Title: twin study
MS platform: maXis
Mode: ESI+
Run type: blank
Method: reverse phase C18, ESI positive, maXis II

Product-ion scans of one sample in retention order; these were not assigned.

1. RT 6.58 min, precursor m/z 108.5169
77.9979/29 | 86.0059/180 | 87.0032/996 | 88.9524/22 | 90.9476/57 | 95.0107/306 | 96.0087/1000 | 98.0122/35 | 98.9484/21 | 104.0205/41 | 105.0126/103

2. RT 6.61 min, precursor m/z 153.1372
107.9601/54 | 109.9576/108 | 110.0717/48 | 113.9696/59 | 129.9775/59 | 131.9723/56 | 139.1131/67 | 149.9781/110 | 153.1370/1000

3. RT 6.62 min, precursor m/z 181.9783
98.8950/128 | 105.9589/137 | 113.9630/264 | 131.9768/238 | 139.9248/436 | 139.9689/234 | 141.9209/401 | 141.9497/145 | 157.9324/145 | 159.9285/167 | 159.9456/256 | 159.9676/1000 | 177.9831/278 | 181.9797/167

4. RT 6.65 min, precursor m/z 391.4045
123.0899/24 | 151.0971/16 | 163.1165/17 | 207.1823/22 | 242.0960/17 | 249.2295/112 | 263.2497/54 | 275.0761/20 | 277.2701/40 | 347.1884/21 | 349.0521/18 | 360.7236/18 | 389.3919/32 | 391.4037/1000

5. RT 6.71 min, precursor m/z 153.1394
90.9486/78 | 107.9308/105 | 109.9571/62 | 127.9962/70 | 129.9789/101 | 131.9748/384 | 134.9521/81 | 153.1391/1000

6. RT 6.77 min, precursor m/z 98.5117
87.0036/773 | 88.0025/63 | 90.9318/22 | 90.9469/62 | 95.0139/63 | 96.0091/1000 | 97.0105/79

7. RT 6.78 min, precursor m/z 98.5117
77.9999/43 | 87.0039/749 | 87.1203/21 | 95.0139/37 | 96.0093/1000 | 97.0083/72

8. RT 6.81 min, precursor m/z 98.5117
78.0013/61 | 78.9985/21 | 86.0039/21 | 87.0034/573 | 87.0668/22 | 89.9636/29 | 90.9457/26 | 95.0099/76 | 96.0086/1000 | 97.0091/200

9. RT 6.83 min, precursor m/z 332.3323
120.0814/57 | 122.0585/29 | 124.0396/26 | 157.0177/29 | 162.1287/39 | 163.9825/25 | 164.1104/26 | 177.9786/25 | 178.0767/25 | 198.8741/32 | 260.9821/28 | 273.1362/30 | 330.3144/34 | 332.3340/1000

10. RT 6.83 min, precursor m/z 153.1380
107.9572/93 | 111.9395/102 | 119.1609/65 | 131.9758/171 | 132.9481/111 | 134.9548/102 | 149.0641/111 | 149.9819/60 | 153.1384/1000

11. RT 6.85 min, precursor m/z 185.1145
85.1039/85 | 97.0638/79 | 114.9535/101 | 115.9632/110 | 116.9726/101 | 131.9706/154 | 132.9648/145 | 143.9182/214 | 161.9352/123 | 162.9752/85 | 174.9759/88 | 179.9752/104 | 181.1425/85 | 185.1163/1000

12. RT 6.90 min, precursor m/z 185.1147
98.9731/142 | 102.9479/94 | 118.0488/102 | 124.0536/106 | 128.0822/106 | 143.9154/228 | 153.0084/142 | 160.9228/118 | 161.9253/98 | 161.9687/89 | 166.0830/81 | 176.0239/89 | 180.9634/142 | 185.1131/1000
